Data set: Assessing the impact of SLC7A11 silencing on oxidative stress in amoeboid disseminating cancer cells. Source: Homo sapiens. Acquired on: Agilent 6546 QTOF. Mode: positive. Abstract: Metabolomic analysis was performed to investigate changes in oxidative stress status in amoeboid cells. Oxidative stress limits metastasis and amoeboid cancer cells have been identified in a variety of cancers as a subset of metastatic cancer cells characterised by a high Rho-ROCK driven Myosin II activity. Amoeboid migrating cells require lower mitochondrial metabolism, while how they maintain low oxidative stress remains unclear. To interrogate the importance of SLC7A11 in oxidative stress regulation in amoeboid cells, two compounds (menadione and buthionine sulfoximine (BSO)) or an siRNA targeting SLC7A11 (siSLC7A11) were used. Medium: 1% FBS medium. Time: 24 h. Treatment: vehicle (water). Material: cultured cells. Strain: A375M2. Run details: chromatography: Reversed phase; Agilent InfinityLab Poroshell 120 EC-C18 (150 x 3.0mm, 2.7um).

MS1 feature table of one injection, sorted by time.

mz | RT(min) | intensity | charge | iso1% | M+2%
456.824 | 13.24 | 8.9e3 | - | - | -
389.247 | 13.27 | 2.4e4 | 1 | 22 | -
413.175 | 13.27 | 9.0e3 | - | - | -
471.302 | 13.31 | 1.1e4 | - | - | -
437.232 | 13.31 | 5.7e3 | - | - | -
192.100 | 13.32 | 5.6e3 | - | - | -
393.205 | 13.36 | 6.1e3 | - | - | -
372.149 | 13.36 | 6.0e3 | - | - | -
331.214 | 13.39 | 8.6e3 | - | - | -
313.086 | 13.39 | 8.4e3 | - | - | -
126.126 | 13.39 | 7.3e3 | - | - | -
246.240 | 13.41 | 5.9e3 | - | - | -
408.116 | 13.41 | 5.5e3 | - | - | -
221.188 | 13.42 | 9.2e3 | - | - | -
338.154 | 13.44 | 1.8e4 | - | - | -
214.926 | 13.46 | 9.5e3 | - | - | -
289.119 | 13.47 | 8.5e3 | - | - | -
290.115 | 13.49 | 8.8e3 | - | - | -
272.105 | 13.49 | 8.6e3 | - | - | -
450.807 | 13.51 | 5.9e3 | - | - | -
315.175 | 13.52 | 1.1e4 | - | - | -
306.179 | 13.54 | 1.4e4 | - | - | -
190.085 | 13.54 | 1.1e4 | - | - | -
344.134 | 13.54 | 7.9e3 | - | - | -
440.857 | 13.59 | 6.1e3 | - | - | -
160.041 | 13.61 | 2.5e4 | - | - | -
176.069 | 13.61 | 1.6e4 | - | - | -
335.103 | 13.61 | 8.2e3 | - | - | -
114.036 | 13.61 | 6.8e3 | - | - | -
471.303 | 13.62 | 1.5e4 | 1 | 27 | -
507.148 | 13.66 | 2.8e4 | 1 | 26 | -
251.100 | 13.66 | 8.1e3 | - | - | -
446.215 | 13.67 | 1.9e4 | 1 | 36 | -
320.158 | 13.69 | 9.7e3 | - | - | -
437.232 | 13.72 | 6.5e3 | - | - | -
196.915 | 13.74 | 5.5e3 | - | - | -
333.249 | 13.76 | 3.6e4 | 1 | 21 | -
311.266 | 13.76 | 9.0e3 | - | - | -
503.278 | 13.81 | 6.5e3 | - | - | -
197.127 | 13.82 | 1.9e4 | - | - | -
214.926 | 13.86 | 8.5e3 | - | - | -
172.204 | 13.86 | 7.0e3 | - | - | -
266.170 | 13.87 | 1.8e4 | 1 | 22 | -
427.277 | 13.87 | 7.9e3 | - | - | -
462.839 | 13.89 | 5.9e3 | - | - | -
478.805 | 13.89 | 5.6e3 | - | - | -
471.216 | 13.97 | 3.1e4 | 1 | 24 | -
471.180 | 13.99 | 1.2e4 | 1 | 33 | -
1208.591 | 14.04 | 6.7e3 | - | - | -
341.154 | 14.04 | 6.3e3 | - | - | -
420.207 | 14.06 | 9.6e3 | - | - | -
214.926 | 14.06 | 9.1e3 | - | - | -
181.096 | 14.07 | 8.2e3 | - | - | -
282.891 | 14.07 | 6.9e3 | - | - | -
311.101 | 14.09 | 2.5e4 | 1 | 18 | -
229.098 | 14.09 | 6.8e3 | - | - | -
263.123 | 14.12 | 1.0e4 | - | - | -
450.808 | 14.12 | 5.9e3 | - | - | -
320.850 | 14.14 | 5.6e3 | - | - | -
117.930 | 14.19 | 5.8e3 | - | - | -
447.289 | 14.26 | 2.0e4 | 1 | 24 | -
418.876 | 14.29 | 6.9e3 | - | - | -
440.858 | 14.34 | 6.0e3 | - | - | -
514.297 | 14.36 | 1.0e4 | - | - | -
235.204 | 14.36 | 5.7e3 | - | - | -
536.279 | 14.37 | 2.2e4 | 1 | 31 | -
267.118 | 14.37 | 6.3e3 | - | - | -
589.449 | 14.42 | 1.8e4 | 1 | 35 | -
360.272 | 14.42 | 1.2e4 | - | - | -
300.335 | 14.42 | 5.9e3 | - | - | -
236.898 | 14.44 | 3.0e4 | - | - | -
304.298 | 14.44 | 1.4e4 | 1 | 35 | -
518.318 | 14.46 | 8.1e3 | 1 | 46 | -
235.129 | 14.47 | 6.5e3 | - | - | -
496.336 | 14.49 | 1.4e4 | 1 | 28 | -
366.140 | 14.51 | 9.9e3 | - | - | -
323.592 | 14.51 | 6.9e3 | 2 | 30 | -
393.112 | 14.51 | 6.5e3 | - | - | -
643.268 | 14.52 | 3.4e4 | 1 | 42 | -
332.597 | 14.52 | 1.9e4 | 2 | 30 | -
710.193 | 14.52 | 1.6e4 | 1 | 36 | -
840.150 | 14.52 | 1.2e4 | 1 | 41 | -
481.168 | 14.52 | 9.7e3 | 1 | 38 | -
846.166 | 14.52 | 9.3e3 | - | - | -
716.209 | 14.52 | 7.5e3 | - | - | -
824.182 | 14.52 | 6.9e3 | 1 | 36 | -
694.216 | 14.52 | 6.7e3 | 1 | 40 | -
471.216 | 14.52 | 6.4e3 | - | - | -
862.133 | 14.52 | 6.4e3 | - | - | -
343.329 | 14.52 | 6.0e3 | - | - | -
554.390 | 14.52 | 5.9e3 | - | - | -
336.176 | 14.54 | 1.0e4 | 1 | 29 | -
455.186 | 14.57 | 1.5e4 | 1 | 29 | -
281.098 | 14.57 | 8.9e3 | - | - | -
197.127 | 14.59 | 3.6e4 | - | - | -
279.129 | 14.59 | 2.6e4 | - | - | -
299.108 | 14.61 | 6.0e3 | - | - | -
539.150 | 14.64 | 1.4e4 | - | - | -
501.194 | 14.64 | 8.6e3 | 1 | 34 | -
368.324 | 14.66 | 1.4e4 | 1 | 28 | -
239.965 | 14.68 | 7.4e3 | - | - | -
213.145 | 14.69 | 6.7e3 | - | - | -
491.128 | 14.69 | 6.4e3 | - | - | -
373.217 | 14.71 | 8.6e3 | - | - | -
212.117 | 14.74 | 1.5e4 | - | - | -
329.350 | 14.76 | 5.8e3 | - | - | -
366.140 | 14.79 | 3.4e4 | 1 | 26 | -
147.079 | 14.79 | 1.8e4 | - | - | -
119.085 | 14.79 | 9.9e3 | - | - | -
191.105 | 14.79 | 8.8e3 | - | - | -
550.428 | 14.79 | 6.0e3 | - | - | -
469.180 | 14.84 | 1.1e4 | 1 | 27 | -
304.885 | 14.84 | 8.2e3 | - | - | -
110.008 | 14.86 | 5.9e3 | - | - | -
271.272 | 14.91 | 2.1e4 | 1 | 21 | -
271.163 | 14.91 | 1.3e4 | - | - | -
293.145 | 14.91 | 7.6e3 | - | - | -
453.207 | 14.93 | 7.2e3 | - | - | -
274.272 | 14.94 | 3.0e4 | 1 | 16 | -
567.276 | 14.96 | 8.1e3 | - | - | -
214.926 | 14.96 | 8.1e3 | - | - | -
146.972 | 14.96 | 5.5e3 | - | - | -
301.283 | 14.98 | 1.4e4 | 1 | 31 | -
240.230 | 14.98 | 1.2e4 | - | - | -
296.329 | 14.98 | 7.1e3 | - | - | -
285.288 | 14.99 | 7.8e3 | - | - | -
435.208 | 14.99 | 5.9e3 | - | - | -
320.329 | 15.01 | 1.1e4 | - | - | -
218.152 | 15.01 | 9.5e3 | - | - | -
240.134 | 15.01 | 9.2e3 | - | - | -
501.195 | 15.01 | 8.8e3 | 1 | 45 | -
230.246 | 15.03 | 1.8e4 | 1 | 23 | -
377.347 | 15.03 | 1.2e4 | 1 | 29 | -
475.290 | 15.03 | 7.6e3 | - | - | -
255.112 | 15.03 | 7.4e3 | - | - | -
337.355 | 15.03 | 5.6e3 | - | - | -
261.108 | 15.09 | 5.5e3 | - | - | -
186.220 | 15.13 | 1.3e4 | - | - | -
258.880 | 15.13 | 9.3e3 | - | - | -
500.375 | 15.13 | 7.1e3 | - | - | -
249.219 | 15.16 | 3.5e4 | 1 | 23 | -
399.196 | 15.16 | 3.4e4 | 1 | 19 | -
240.230 | 15.16 | 9.9e3 | - | - | -
500.377 | 15.16 | 7.6e3 | 1 | 29 | -
252.267 | 15.16 | 7.1e3 | - | - | -
283.309 | 15.16 | 6.2e3 | - | - | -
331.247 | 15.18 | 2.2e4 | 1 | 23 | -
343.293 | 15.18 | 1.0e4 | - | - | -
469.180 | 15.18 | 9.7e3 | 1 | 28 | -
224.235 | 15.18 | 6.3e3 | - | - | -
365.273 | 15.18 | 6.0e3 | - | - | -
266.282 | 15.18 | 5.9e3 | - | - | -
505.331 | 15.19 | 2.5e4 | 1 | 33 | -
288.287 | 15.19 | 1.8e4 | - | - | -
268.298 | 15.19 | 7.4e3 | - | - | -
242.915 | 15.21 | 1.0e4 | - | - | -
523.176 | 15.24 | 2.7e4 | 1 | 29 | -
501.194 | 15.24 | 5.8e3 | 1 | 37 | -
246.126 | 15.26 | 9.4e3 | - | - | -
326.867 | 15.29 | 7.0e3 | - | - | -
250.176 | 15.38 | 1.4e4 | 1 | 19 | -
773.270 | 15.39 | 2.3e4 | 1 | 39 | -
768.314 | 15.39 | 6.8e3 | 1 | 50 | -
397.181 | 15.41 | 2.5e4 | 1 | 25 | -
733.279 | 15.41 | 8.8e3 | 1 | 47 | -
485.232 | 15.41 | 7.3e3 | 1 | 34 | -
200.236 | 15.44 | 2.5e4 | 1 | 14 | -
664.197 | 15.44 | 2.1e4 | 1 | 33 | -
441.207 | 15.44 | 1.6e4 | 1 | 24 | -
353.387 | 15.46 | 1.1e4 | 1 | 29 | -
414.329 | 15.46 | 1.0e4 | - | - | -
244.261 | 15.48 | 1.5e4 | - | - | -
227.124 | 15.49 | 2.0e4 | 1 | 11 | -
471.217 | 15.49 | 1.2e4 | 1 | 30 | -
261.223 | 15.49 | 1.1e4 | - | - | -
245.127 | 15.49 | 6.8e3 | - | - | -
353.155 | 15.49 | 5.6e3 | - | - | -
301.073 | 15.53 | 1.8e4 | 1 | 19 | -
271.163 | 15.53 | 1.2e4 | 1 | 16 | -
279.091 | 15.53 | 1.1e4 | 1 | 31 | -
169.096 | 15.53 | 6.9e3 | - | - | -
318.278 | 15.56 | 6.6e3 | - | - | -
263.235 | 15.56 | 5.5e3 | - | - | -
443.230 | 15.58 | 2.8e4 | 1 | 33 | 8
435.151 | 15.58 | 1.0e4 | - | - | -
242.282 | 15.59 | 5.5e3 | - | - | -
214.926 | 15.61 | 5.5e3 | - | - | -
441.207 | 15.64 | 6.0e3 | - | - | -
626.242 | 15.69 | 3.7e4 | 1 | 39 | 7
288.288 | 15.69 | 3.7e4 | 1 | 18 | -
310.269 | 15.69 | 6.4e3 | - | - | -
475.390 | 15.69 | 5.7e3 | - | - | -
273.089 | 15.73 | 8.4e3 | - | - | -
274.096 | 15.73 | 6.9e3 | - | - | -
367.133 | 15.73 | 5.9e3 | - | - | -
469.048 | 15.74 | 5.8e3 | - | - | -
293.145 | 15.76 | 2.0e4 | 1 | 17 | -
211.143 | 15.76 | 1.3e4 | - | - | -
244.262 | 15.78 | 6.1e3 | - | - | -
627.248 | 15.79 | 6.1e3 | - | - | -
